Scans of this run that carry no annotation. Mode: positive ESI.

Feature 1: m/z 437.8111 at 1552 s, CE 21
59.0794:77
91.8777:84
93.1174:82
147.1296:100
179.9417:78
307.6972:79
437.8107:85

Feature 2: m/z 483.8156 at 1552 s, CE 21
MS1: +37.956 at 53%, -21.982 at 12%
156.0704:83
243.0874:89
290.8510:100
397.9480:98

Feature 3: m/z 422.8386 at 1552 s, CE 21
79.9937:14
98.1133:16
152.9392:15
203.0855:100
205.8414:15
292.1581:14
363.7900:26
378.0181:16
406.7940:16

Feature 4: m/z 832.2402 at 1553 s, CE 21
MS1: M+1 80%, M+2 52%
221.0845:14
225.0429:7
239.0946:7
281.0518:8
285.0096:6
286.1168:5
299.0622:15
341.0173:5
355.0700:53
356.0703:5
359.0286:6
415.0380:5
449.3947:4
832.2396:100

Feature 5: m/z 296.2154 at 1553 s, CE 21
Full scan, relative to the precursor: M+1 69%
79.9565:6
90.9766:13
97.1252:5
125.1073:19
155.9440:5
207.1854:34
240.7571:5
296.2155:100

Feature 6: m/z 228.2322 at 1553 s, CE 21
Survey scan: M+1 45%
53.0231:6
89.9037:5
97.9484:6
177.9726:6
203.0852:35
228.2322:100

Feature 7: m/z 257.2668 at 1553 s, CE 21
140.1693:6
169.8393:7
202.2040:6
203.0850:41
257.2668:100

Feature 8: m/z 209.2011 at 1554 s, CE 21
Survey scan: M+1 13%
55.9047:2
148.1384:2
156.0914:2
203.0693:2
207.0662:2
209.2012:100

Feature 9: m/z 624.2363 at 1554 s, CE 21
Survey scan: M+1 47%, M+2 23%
78.9704:22
295.1028:33
429.0864:21
503.0395:21
624.2357:100

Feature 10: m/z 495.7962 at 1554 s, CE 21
74.0657:65
78.3719:80
171.3925:82
467.8005:100

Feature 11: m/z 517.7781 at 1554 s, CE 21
78.0747:23
200.1998:22
201.2203:30
330.8436:35
517.7788:100

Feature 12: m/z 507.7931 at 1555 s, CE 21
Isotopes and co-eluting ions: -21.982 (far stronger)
71.0905:17
98.1208:18
164.8995:20
182.1253:15
203.0857:81
205.1602:17
264.3300:17
330.8443:100
460.3680:16
483.8150:19
507.7928:70

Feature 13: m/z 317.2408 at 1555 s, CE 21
63.9465:20
102.1277:72
128.0583:20
140.8672:22
143.0631:20
164.0026:23
203.0850:100

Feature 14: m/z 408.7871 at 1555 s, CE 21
85.0239:19
85.9302:22
99.8615:23
128.0740:18
147.1603:17
203.0850:100
264.2759:21
318.7929:77
408.7882:37

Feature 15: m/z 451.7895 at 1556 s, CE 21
58.4185:70
60.0809:100
60.7151:62
61.0983:68
63.7573:62
75.9164:80
84.4213:71
90.2321:75
101.3468:61
181.4101:68
361.7924:77

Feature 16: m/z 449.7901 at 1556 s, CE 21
53.4487:17
57.6089:22
60.0808:73
63.8911:17
65.4543:20
79.2612:18
79.7127:18
82.2748:18
115.3197:19
123.3064:20
143.7166:19
165.3825:19
203.0857:100

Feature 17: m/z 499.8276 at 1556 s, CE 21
72.0651:80
83.9810:100
148.0294:80
194.0074:81
214.2548:92
313.0346:78
462.6719:77

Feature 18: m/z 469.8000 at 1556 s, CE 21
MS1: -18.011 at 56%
50.6352:90
55.4565:87
55.9605:88
62.8045:83
111.0687:84
116.6129:85
122.4481:98
191.6994:100
352.5305:89

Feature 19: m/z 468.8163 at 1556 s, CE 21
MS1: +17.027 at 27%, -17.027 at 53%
77.0566:20
197.9150:19
203.0856:100
343.0398:22
409.7897:22

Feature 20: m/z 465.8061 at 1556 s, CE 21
50.2375:77
50.4665:70
52.5509:76
54.1737:80
63.4221:83
71.6380:78
73.0825:83
165.5109:78
174.9037:93
176.3019:88
232.4093:100
376.1560:78

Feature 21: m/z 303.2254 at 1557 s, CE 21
90.1038:33
93.9822:34
102.1278:100
106.1281:35

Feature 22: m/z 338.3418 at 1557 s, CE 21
53.0015:11
75.0247:12
90.0036:11
99.9213:11
169.9755:11
202.0775:83
247.8560:11
254.1564:12
338.3414:100

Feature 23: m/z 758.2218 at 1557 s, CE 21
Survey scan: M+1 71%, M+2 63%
149.0449:7
167.0553:6
202.0779:15
221.0839:6
225.0434:9
281.0513:10
299.0621:32
341.0191:6
355.0703:12
359.0280:16
415.0365:14
429.0880:10
503.1082:12
758.2214:100

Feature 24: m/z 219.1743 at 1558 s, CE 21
50.0227:4
202.0778:28
203.0854:9
219.1743:100

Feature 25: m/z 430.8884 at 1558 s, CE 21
64.9771:17
98.9843:57
101.1278:16
116.0364:17
152.0173:19
158.9640:38
202.0776:100
203.0846:29
208.9530:27
263.9861:19
270.9422:17
371.0155:19
430.8876:27

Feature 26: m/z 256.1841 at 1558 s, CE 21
194.0089:11
225.0051:1
229.1792:1
237.2277:1
256.1842:100

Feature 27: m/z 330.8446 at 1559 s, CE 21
75.9515:17
106.8743:16
119.0634:19
134.0551:17
202.0780:100
203.0849:21
330.8448:42

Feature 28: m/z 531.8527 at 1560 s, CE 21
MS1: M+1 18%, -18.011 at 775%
139.1754:83
143.0577:75
181.0396:100
258.9733:81

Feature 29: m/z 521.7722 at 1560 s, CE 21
74.9292:13
79.9273:12
188.0821:15
190.9772:16
203.0849:100
319.1275:15

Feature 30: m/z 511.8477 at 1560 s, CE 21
56.0612:81
70.0826:100
136.0414:89
157.8693:85
314.9988:93
446.4604:94

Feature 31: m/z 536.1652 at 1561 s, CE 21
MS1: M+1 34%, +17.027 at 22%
62.9857:31
156.1091:33
281.0515:41
292.2538:29
299.0620:84
415.0376:35
536.1643:100

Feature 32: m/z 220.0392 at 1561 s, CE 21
58.9202:100
81.0516:91

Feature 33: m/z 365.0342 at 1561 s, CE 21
51.0101:70
59.0907:73
116.9123:89
119.9763:69
196.1038:84
301.3114:73
350.1792:81
365.0334:100

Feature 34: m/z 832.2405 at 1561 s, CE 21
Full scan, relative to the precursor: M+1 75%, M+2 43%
221.0850:11
239.0952:6
250.9264:5
281.0510:10
299.0618:17
303.1093:4
323.1307:5
341.0168:6
355.0701:47
359.0268:6
415.0370:6
503.1070:4
634.6337:4
832.2400:100

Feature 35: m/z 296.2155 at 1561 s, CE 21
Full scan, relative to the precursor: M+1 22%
71.0516:6
90.9766:16
93.9828:5
125.1074:14
129.9197:5
207.1857:39
232.2914:6
284.9010:6
296.2156:100

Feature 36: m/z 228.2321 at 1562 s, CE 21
80.9815:6
161.1788:5
188.0900:5
197.1984:6
228.2322:100

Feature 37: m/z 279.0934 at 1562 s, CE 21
57.0699:16
149.0233:100
167.0342:9
251.0704:10
279.0927:79

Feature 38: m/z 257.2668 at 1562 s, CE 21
52.9048:6
58.9188:6
82.1142:6
178.2140:8
203.0855:38
257.2668:100

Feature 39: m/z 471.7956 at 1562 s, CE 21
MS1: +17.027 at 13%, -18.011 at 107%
84.0770:22
87.1029:19
127.0140:19
203.0852:100
217.8972:22
221.0644:20
231.9793:19
257.3236:21
310.2123:25
345.9592:19
471.7964:27

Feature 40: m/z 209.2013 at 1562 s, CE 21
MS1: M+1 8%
149.0235:3
203.0851:9
209.2012:100

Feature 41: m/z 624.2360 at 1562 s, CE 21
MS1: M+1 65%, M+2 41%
66.0551:21
71.9854:23
151.1360:19
169.8532:20
203.0851:100
214.9714:23
221.0843:33
225.0432:26
228.1866:21
239.0952:42
295.1031:34
624.2347:66

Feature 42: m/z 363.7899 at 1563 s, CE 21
57.0866:83
61.9099:78
102.9859:83
104.9243:100
160.0658:84
273.1513:90
299.2550:97

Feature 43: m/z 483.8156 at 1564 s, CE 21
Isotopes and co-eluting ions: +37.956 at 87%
53.5363:100
55.5262:87
58.4342:88
64.0112:97
70.3992:92
74.4996:96
99.1854:92
120.4771:96
120.6125:82
286.4839:89
413.5358:89

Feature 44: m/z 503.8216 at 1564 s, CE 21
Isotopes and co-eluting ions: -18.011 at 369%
78.0397:16
203.0853:100
256.8130:18
260.1130:16
299.0612:33
310.8414:18
324.9516:21
366.4483:18

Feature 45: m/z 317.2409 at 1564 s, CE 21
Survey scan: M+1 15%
54.9268:26
82.0517:28
102.1278:100

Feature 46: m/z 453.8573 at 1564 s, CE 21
440.4220:15
453.8582:100

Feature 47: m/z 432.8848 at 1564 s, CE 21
57.0554:39
58.0191:36
98.9842:100
173.0169:35
191.0139:34
221.0874:41
243.0333:36
254.1560:36
350.8824:43

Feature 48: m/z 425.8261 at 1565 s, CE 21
119.0269:17
203.0863:100
266.8164:17
271.1813:19
363.7911:21
425.8268:26

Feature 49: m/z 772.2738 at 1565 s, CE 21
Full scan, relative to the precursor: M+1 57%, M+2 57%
110.8466:63
111.1317:58
171.8198:74
202.0897:100
295.0999:61
685.3750:71

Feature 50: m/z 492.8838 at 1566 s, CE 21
102.1275:98
155.1216:16
158.9638:32
203.0857:100
218.8801:15
302.6886:17
420.3937:22
468.2626:15
485.4247:16
492.8834:39

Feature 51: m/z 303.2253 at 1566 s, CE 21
54.4271:29
56.8095:26
62.9009:30
63.2686:34
68.8491:30
80.9103:33
102.1278:100
114.7405:28
119.5718:30

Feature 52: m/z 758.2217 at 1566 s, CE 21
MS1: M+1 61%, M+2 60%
149.0447:6
167.0554:6
203.0857:11
221.0845:6
239.0953:5
281.0519:8
299.0615:30
341.0180:7
355.0699:13
359.0274:16
415.0364:15
429.0884:15
503.1076:13
758.2214:100

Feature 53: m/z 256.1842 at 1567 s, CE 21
61.9111:2
129.8335:2
194.0093:15
203.0850:12
256.1841:100

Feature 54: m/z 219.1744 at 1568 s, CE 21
84.9688:5
91.9435:6
150.9156:6
219.1742:100

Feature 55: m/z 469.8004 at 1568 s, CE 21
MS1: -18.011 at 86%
64.0944:39
74.0531:40
107.0928:37
335.6870:39
355.8880:42
410.7898:100
428.4140:46
428.8000:60
440.3015:53
469.8008:79

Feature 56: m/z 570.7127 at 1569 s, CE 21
75.1246:89
77.5201:79
92.5476:87
93.2972:76
96.5731:75
100.6291:85
111.0053:81
114.2139:84
136.1187:77
162.3636:81
216.7203:79
317.6435:77
469.7245:100

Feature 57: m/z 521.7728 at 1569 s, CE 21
94.1104:32
288.1234:32
328.0229:31
330.8439:100
459.9252:31
495.2785:34
508.6671:29

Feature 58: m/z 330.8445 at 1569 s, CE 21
53.0326:12
58.9881:11
78.0143:13
170.0459:12
203.0851:100
330.8449:62

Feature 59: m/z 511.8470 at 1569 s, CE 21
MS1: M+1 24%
109.0439:90
134.1505:83
246.0227:84
338.7622:92
347.6827:90
406.7928:100
428.5117:86
480.0069:96

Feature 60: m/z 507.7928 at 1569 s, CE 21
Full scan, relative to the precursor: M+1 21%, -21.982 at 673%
63.9932:12
64.9501:12
64.9525:11
100.9205:14
136.1652:13
151.9355:11
202.0775:100
203.0844:21
259.2567:12
330.8442:26
399.0551:14
408.1090:13
507.7921:24

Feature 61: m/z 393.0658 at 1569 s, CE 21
56.0102:21
63.9965:22
149.0238:32
150.0264:23
248.9138:27
290.9616:24
302.8203:29
363.0281:17
393.0654:100

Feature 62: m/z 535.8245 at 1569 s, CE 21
196.8584:17
197.2483:22
202.0781:100
203.0818:25
212.0750:16
281.0515:17
281.1638:16
299.0630:28
415.0375:28

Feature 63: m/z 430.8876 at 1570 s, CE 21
71.8976:14
98.9843:26
158.9642:41
164.1984:16
202.0779:100
208.9535:16
218.1919:14
310.2700:13
352.8060:15
430.8875:17

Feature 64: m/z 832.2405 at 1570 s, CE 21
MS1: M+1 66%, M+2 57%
202.0782:29
203.0836:6
221.0843:10
239.0948:9
281.0518:9
299.0623:18
355.0697:56
359.0283:6
365.7803:5
415.0366:9
429.0886:5
455.3874:4
482.1233:5
832.2397:100

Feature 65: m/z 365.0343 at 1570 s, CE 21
116.9472:44
162.0628:55
200.1555:45
203.0855:68
248.9150:90
262.9298:59
316.9001:44
323.9939:45
365.0349:100

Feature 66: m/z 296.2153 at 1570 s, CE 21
90.9767:21
125.1075:21
188.7860:5
202.0779:39
207.1856:40
296.2155:100

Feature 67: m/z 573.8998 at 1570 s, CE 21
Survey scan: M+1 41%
63.9537:14
64.9652:13
137.0030:15
152.1315:14
157.8957:15
162.2023:13
202.0780:100
230.8571:15
347.9043:15

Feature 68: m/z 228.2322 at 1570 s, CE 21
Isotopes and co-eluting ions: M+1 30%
53.9194:6
202.0781:36
203.0835:5
216.7643:6
228.2324:100

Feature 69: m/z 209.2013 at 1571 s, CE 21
60.0759:3
78.9754:3
92.0964:3
102.0418:2
104.1311:2
132.8977:3
149.0233:4
152.8122:2
202.0774:17
203.0833:3
209.2009:100

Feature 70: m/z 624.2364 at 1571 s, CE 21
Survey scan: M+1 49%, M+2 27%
73.0591:21
136.9793:20
149.0448:29
190.0383:20
221.0851:31
295.1041:26
308.7175:21
542.0611:21
592.4655:20
624.2354:100

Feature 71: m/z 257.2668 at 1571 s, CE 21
93.0764:6
202.0779:46
203.0860:10
257.2675:100

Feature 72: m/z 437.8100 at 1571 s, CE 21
51.8497:59
54.3584:63
78.0890:65
100.6484:69
139.3738:65
187.3886:65
241.0235:85
316.7980:100

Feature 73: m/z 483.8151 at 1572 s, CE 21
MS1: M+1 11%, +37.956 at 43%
171.1028:50
189.1863:49
202.0666:100
258.8231:44
469.7997:58
477.4890:58

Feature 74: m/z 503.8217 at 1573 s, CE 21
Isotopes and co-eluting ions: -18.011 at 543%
56.0803:75
158.2070:81
171.1331:70
203.8739:100

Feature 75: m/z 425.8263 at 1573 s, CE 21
74.9476:21
76.9511:20
79.0845:20
159.0042:21
195.0950:22
203.0854:100
318.7924:45
345.1124:20
363.7898:85
381.7998:26

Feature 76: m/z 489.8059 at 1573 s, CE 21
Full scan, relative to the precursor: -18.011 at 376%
59.0799:20
75.0539:18
189.9685:19
203.0853:100
227.2140:21
254.2991:21
384.6542:20
389.4635:20
393.1935:22
414.4155:23

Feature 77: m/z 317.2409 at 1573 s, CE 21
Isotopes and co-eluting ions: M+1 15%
58.0281:15
102.1278:50
203.0858:100

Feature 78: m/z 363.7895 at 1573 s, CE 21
74.1086:19
81.0549:19
175.9136:20
203.0854:100
247.2401:23
277.8651:17
315.3459:19
318.7924:32

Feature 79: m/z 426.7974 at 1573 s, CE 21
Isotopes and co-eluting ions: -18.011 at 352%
70.3659:84
89.5278:87
95.8204:90
105.3295:100
106.9042:88
117.8245:91
122.6801:84
146.2598:91
174.1839:93

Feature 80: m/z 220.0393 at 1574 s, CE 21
70.0559:18
135.9452:29
151.1591:21
169.2034:20
178.8925:20
184.9975:17
203.0852:100
209.7815:22

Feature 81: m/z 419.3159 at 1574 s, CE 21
71.0628:80
112.8575:92
120.1002:73
143.8761:97
337.3675:100
378.7221:78
419.3157:80

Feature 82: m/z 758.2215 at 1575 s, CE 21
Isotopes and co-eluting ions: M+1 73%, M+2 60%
149.0449:6
167.0557:5
221.0847:5
225.0424:5
239.0962:5
281.0513:9
299.0618:37
341.0176:3
355.0703:14
359.0282:16
415.0365:13
429.0895:13
503.1053:10
758.2213:100

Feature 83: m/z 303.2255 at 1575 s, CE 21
60.9158:21
66.6970:20
90.0735:18
91.7665:20
102.1276:100
113.7486:21
141.4029:19
162.3278:18
240.6222:18
268.6935:19

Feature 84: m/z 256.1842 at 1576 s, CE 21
80.0478:1
80.9864:1
89.0238:1
141.1537:1
194.0092:13
203.0852:7
205.7840:1
206.2402:1
256.1841:100

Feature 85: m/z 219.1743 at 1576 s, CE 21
48.9843:5
112.1465:6
203.0860:34
208.9685:5
219.1743:100

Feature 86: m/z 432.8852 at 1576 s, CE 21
98.9843:21
109.9069:15
109.9119:13
139.1252:16
141.0183:15
203.0857:100
287.3322:14
374.4047:14
432.8865:35

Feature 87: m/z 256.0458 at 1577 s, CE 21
56.0028:6
76.9345:6
120.9479:6
187.0364:6
194.0092:50
203.0851:29
256.0457:100

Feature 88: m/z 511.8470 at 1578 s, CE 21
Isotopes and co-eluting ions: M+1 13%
184.0466:18
203.0854:100
237.8698:16
278.8186:19
331.0758:16
354.9040:18
396.8998:17

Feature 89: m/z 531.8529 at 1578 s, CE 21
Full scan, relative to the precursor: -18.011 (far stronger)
60.9602:79
83.0226:95
96.9777:84
123.9722:96
169.0201:85
191.8145:100
197.0388:77
249.1678:81

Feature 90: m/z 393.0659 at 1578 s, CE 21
70.0147:16
103.1289:18
149.0236:32
150.0270:20
179.9227:18
203.0852:100
386.8096:16
393.0652:38

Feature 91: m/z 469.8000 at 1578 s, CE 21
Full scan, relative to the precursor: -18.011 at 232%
56.0170:82
71.0322:78
73.0304:72
77.0042:69
152.8467:82
157.1352:77
332.3710:100
345.7173:71
380.1231:78
387.1165:78
396.2372:72

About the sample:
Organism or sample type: Homo sapiens; human cytomegalovirus
MS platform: Thermo Orbitrap Exploris 240
Run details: strain: primary human foreskin fibroblasts (HFF); treatment: HCMV infection with vehicle (water); material: cultured primary fibroblast cells; method: positive mode, reversed phase C18; time: 72 hours post infection; chromatography: Reversed phase; Phenomenex Kinetex C18 (100 x 2.1mm,2.6um)
Title: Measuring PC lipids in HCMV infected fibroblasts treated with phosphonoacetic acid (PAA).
